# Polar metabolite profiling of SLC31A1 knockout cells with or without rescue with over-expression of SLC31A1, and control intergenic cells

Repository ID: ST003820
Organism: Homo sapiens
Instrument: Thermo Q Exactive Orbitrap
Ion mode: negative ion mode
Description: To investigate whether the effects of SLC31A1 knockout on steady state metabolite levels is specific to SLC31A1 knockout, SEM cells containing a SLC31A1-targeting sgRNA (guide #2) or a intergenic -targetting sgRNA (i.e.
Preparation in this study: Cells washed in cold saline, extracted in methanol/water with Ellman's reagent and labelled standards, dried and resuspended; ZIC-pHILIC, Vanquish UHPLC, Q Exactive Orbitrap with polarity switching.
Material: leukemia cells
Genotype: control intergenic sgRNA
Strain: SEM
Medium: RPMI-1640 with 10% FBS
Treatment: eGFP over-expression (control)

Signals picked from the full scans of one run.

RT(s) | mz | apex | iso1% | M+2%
424 | 274.000 | 2.0e7 | 13 | 8
424 | 593.960 | 1.2e7 | 23 | 13
424 | 230.010 | 5.8e6 | 16 | 10
424 | 161.009 | 5.4e6 | - | -
424 | 123.999 | 5.4e6 | 7 | 7
427 | 75.009 | 4.9e7 | 3 | 1
427 | 159.011 | 3.9e7 | 5 | -
427 | 99.009 | 1.8e7 | - | -
427 | 116.072 | 8.4e6 | - | -
429 | 158.014 | 9.4e6 | 6 | 19
430 | 161.009 | 6.3e7 | 5 | 1
430 | 99.009 | 3.8e7 | 4 | 2
430 | 245.011 | 1.3e7 | 8 | 2
430 | 122.085 | 6.2e6 | - | -
432 | 331.011 | 3.4e7 | 10 | -
432 | 330.015 | 8.0e6 | - | -
432 | 556.982 | 3.9e6 | 21 | 8
432 | 75.009 | 5.7e7 | - | -
432 | 323.026 | 7.4e6 | 9 | 3
432 | 103.004 | 7.1e6 | - | -
432 | 126.905 | 4.7e6 | - | -
435 | 305.032 | 4.4e6 | 9 | -
438 | 394.965 | 1.2e9 | 18 | 8
438 | 257.982 | 2.2e8 | 13 | 15
438 | 306.985 | 1.6e8 | 12 | 8
438 | 790.938 | 6.6e7 | 35 | 22
438 | 138.986 | 2.8e7 | - | -
438 | 229.986 | 2.3e7 | 10 | 8
438 | 169.992 | 2.1e7 | - | -
438 | 350.975 | 1.5e7 | 14 | 8
438 | 152.989 | 1.4e7 | 6 | 6
438 | 155.000 | 9.9e6 | - | -
438 | 260.993 | 9.8e6 | 10 | 9
438 | 276.987 | 7.0e6 | - | -
438 | 275.013 | 6.9e6 | 14 | -
438 | 155.993 | 6.5e6 | - | -
438 | 362.993 | 6.1e6 | 15 | -
438 | 122.991 | 5.2e6 | - | -
438 | 275.979 | 4.5e6 | - | -
438 | 303.974 | 4.2e6 | - | -
442 | 171.041 | 8.1e6 | 7 | -
443 | 94.981 | 2.7e7 | - | -
443 | 333.019 | 2.0e7 | 16 | 5
443 | 289.029 | 1.0e7 | 15 | 5
443 | 242.028 | 4.2e6 | 14 | -
445 | 114.056 | 3.0e7 | 6 | -
450 | 394.965 | 8.3e8 | 17 | 8
450 | 257.982 | 1.4e8 | 14 | 15
450 | 153.997 | 9.8e7 | - | -
450 | 790.938 | 5.9e7 | 32 | 20
450 | 138.986 | 1.7e7 | - | -
450 | 152.989 | 1.4e7 | 2 | 4
450 | 229.986 | 1.4e7 | 14 | 10
452 | 306.985 | 9.6e7 | 14 | 10
452 | 350.975 | 1.6e7 | 15 | 8
452 | 260.993 | 5.5e6 | 14 | 10
452 | 394.944 | 3.9e6 | - | -
453 | 153.997 | 4.8e7 | - | -
457 | 249.042 | 4.5e6 | 8 | -
457 | 180.067 | 7.3e6 | 10 | -
459 | 105.019 | 1.8e8 | 2 | -
459 | 190.094 | 6.3e6 | - | -
461 | 258.985 | 3.9e6 | - | -
462 | 219.032 | 2.4e8 | 7 | 2
464 | 218.035 | 6.1e7 | - | -
464 | 106.023 | 7.3e6 | - | -
464 | 253.002 | 4.1e6 | - | -
465 | 208.993 | 3.9e6 | - | -
470 | 257.981 | 2.7e7 | 14 | 15
470 | 790.938 | 1.9e7 | 33 | -
473 | 133.014 | 4.2e6 | - | -
475 | 128.035 | 4.2e6 | - | -
475 | 792.936 | 4.0e6 | - | -
476 | 625.949 | 4.4e6 | 30 | -
478 | 130.015 | 3.9e6 | 5 | -
483 | 458.903 | 4.2e6 | - | -
486 | 135.030 | 1.4e7 | - | -
491 | 94.981 | 3.2e7 | - | -
491 | 163.025 | 2.0e7 | - | -
494 | 153.997 | 3.1e7 | - | -
496 | 105.019 | 5.7e6 | - | -
499 | 305.032 | 1.1e7 | 9 | -
502 | 373.070 | 4.6e6 | 17 | 4
502 | 201.052 | 2.5e7 | 8 | -
503 | 345.075 | 4.5e6 | 13 | 1
505 | 136.033 | 6.0e6 | - | -
507 | 245.043 | 9.4e6 | 9 | -
507 | 163.025 | 8.6e7 | - | -
507 | 339.074 | 1.0e7 | 13 | 2
509 | 310.067 | 9.8e6 | 25 | 3
510 | 165.040 | 1.3e8 | 6 | 1
512 | 135.030 | 5.1e8 | 4 | 1
512 | 75.009 | 3.9e6 | - | -
513 | 163.025 | 1.4e8 | - | -
515 | 279.053 | 5.1e8 | 9 | 2
515 | 278.057 | 1.3e8 | - | -
515 | 309.063 | 9.2e7 | - | -
515 | 337.058 | 3.9e7 | 13 | 3
515 | 134.895 | 3.2e7 | - | -
515 | 308.067 | 2.2e7 | - | -
515 | 96.970 | 1.8e7 | - | -
515 | 336.062 | 9.5e6 | - | -
516 | 307.048 | 3.2e8 | 10 | 2
516 | 306.052 | 8.5e7 | - | -
516 | 263.058 | 6.9e6 | 10 | -
517 | 277.037 | 1.0e8 | 9 | 3
517 | 335.043 | 8.7e7 | 10 | 3
517 | 276.041 | 2.5e7 | - | -
517 | 334.047 | 2.1e7 | - | -
517 | 233.047 | 6.7e6 | 7 | -
518 | 295.048 | 6.7e6 | 4 | 8
518 | 323.043 | 5.2e6 | 12 | -
518 | 163.025 | 2.0e8 | 6 | 1
518 | 103.004 | 9.5e7 | 3 | 1
518 | 305.032 | 4.0e7 | 10 | 5
518 | 304.036 | 9.2e6 | - | -
518 | 275.022 | 5.6e6 | 13 | -
520 | 133.014 | 1.4e8 | 5 | 1
520 | 239.004 | 2.5e7 | 3 | 3
520 | 320.998 | 1.0e7 | 13 | 9
520 | 316.981 | 8.1e6 | 10 | 7
520 | 269.014 | 6.7e6 | - | -
520 | 344.976 | 6.4e6 | 14 | 7
520 | 229.976 | 5.7e6 | - | -
520 | 238.007 | 5.3e6 | - | -
520 | 213.982 | 4.9e6 | - | -
520 | 316.991 | 4.6e6 | 15 | 12
521 | 266.999 | 1.6e7 | 4 | 4
521 | 236.988 | 1.6e7 | - | -
521 | 314.965 | 4.6e6 | 15 | -
521 | 101.024 | 4.4e6 | - | -
521 | 235.992 | 3.8e6 | - | -
523 | 394.965 | 2.0e8 | 16 | 8
523 | 306.985 | 1.8e7 | 13 | 10
523 | 190.036 | 7.7e6 | - | -
523 | 98.967 | 7.4e6 | - | -
523 | 92.928 | 7.2e6 | - | -
525 | 145.014 | 3.1e7 | 6 | -
525 | 94.925 | 4.7e6 | - | -
528 | 286.912 | 8.7e6 | - | -
528 | 198.954 | 6.0e6 | - | -
529 | 232.925 | 6.1e6 | - | -
529 | 208.935 | 2.6e7 | - | -
529 | 87.009 | 1.9e7 | - | -
529 | 210.932 | 1.1e7 | - | -
529 | 164.840 | 5.2e6 | - | -
531 | 129.019 | 6.5e7 | 5 | -
531 | 215.033 | 5.3e7 | 7 | 34
531 | 134.895 | 3.6e7 | - | -
531 | 191.020 | 2.5e7 | 7 | 2
531 | 154.062 | 2.2e7 | 6 | -
531 | 118.051 | 2.2e7 | 4 | -
531 | 308.099 | 1.1e7 | 15 | -
531 | 162.842 | 6.1e6 | - | -
531 | 123.061 | 5.1e6 | - | -
531 | 85.030 | 4.3e6 | - | -
533 | 331.072 | 1.8e8 | 11 | 4
533 | 87.009 | 9.5e7 | 4 | 1
533 | 163.073 | 1.8e7 | - | -
533 | 272.089 | 1.7e7 | 10 | 1
533 | 334.076 | 9.0e6 | 13 | 4
533 | 231.062 | 8.7e6 | 6 | -
533 | 130.051 | 8.0e6 | - | -
533 | 71.014 | 5.3e6 | - | -
534 | 292.072 | 1.7e7 | 10 | 34
534 | 99.009 | 1.3e7 | 4 | -
534 | 269.014 | 1.3e7 | 4 | 5
534 | 89.024 | 1.0e7 | - | -
535 | 242.080 | 1.4e7 | 8 | -
535 | 379.033 | 4.7e6 | 16 | 4
535 | 351.038 | 4.2e6 | 8 | 24
535 | 353.090 | 4.2e6 | 17 | -
536 | 165.040 | 2.9e8 | 5 | 1
536 | 161.009 | 8.3e7 | 6 | 1
536 | 168.012 | 2.9e7 | 8 | 4
536 | 96.970 | 2.3e7 | - | -
536 | 335.043 | 2.1e7 | 11 | 3
536 | 195.051 | 2.0e7 | 7 | -
536 | 365.053 | 2.0e7 | 11 | 2
536 | 337.059 | 1.9e7 | 7 | -
536 | 255.992 | 1.4e7 | 8 | 5
536 | 309.063 | 1.3e7 | 9 | -
536 | 307.048 | 1.1e7 | 9 | -
536 | 117.019 | 9.2e6 | 7 | -
536 | 265.037 | 7.3e6 | 9 | -
536 | 191.037 | 5.5e6 | - | -
536 | 364.057 | 5.5e6 | - | -
536 | 132.868 | 5.1e6 | - | -
536 | 334.047 | 5.0e6 | - | -
536 | 367.032 | 4.3e6 | 13 | -
536 | 349.022 | 4.1e6 | - | -
536 | 336.062 | 4.1e6 | - | -
536 | 94.981 | 3.8e6 | - | -
537 | 353.053 | 3.7e7 | - | -
537 | 352.057 | 9.0e6 | - | -
537 | 134.895 | 4.7e7 | - | -
537 | 136.892 | 1.5e7 | - | -
537 | 179.020 | 5.8e6 | - | -
537 | 135.895 | 5.4e6 | - | -
539 | 369.085 | 1.3e7 | 13 | 4
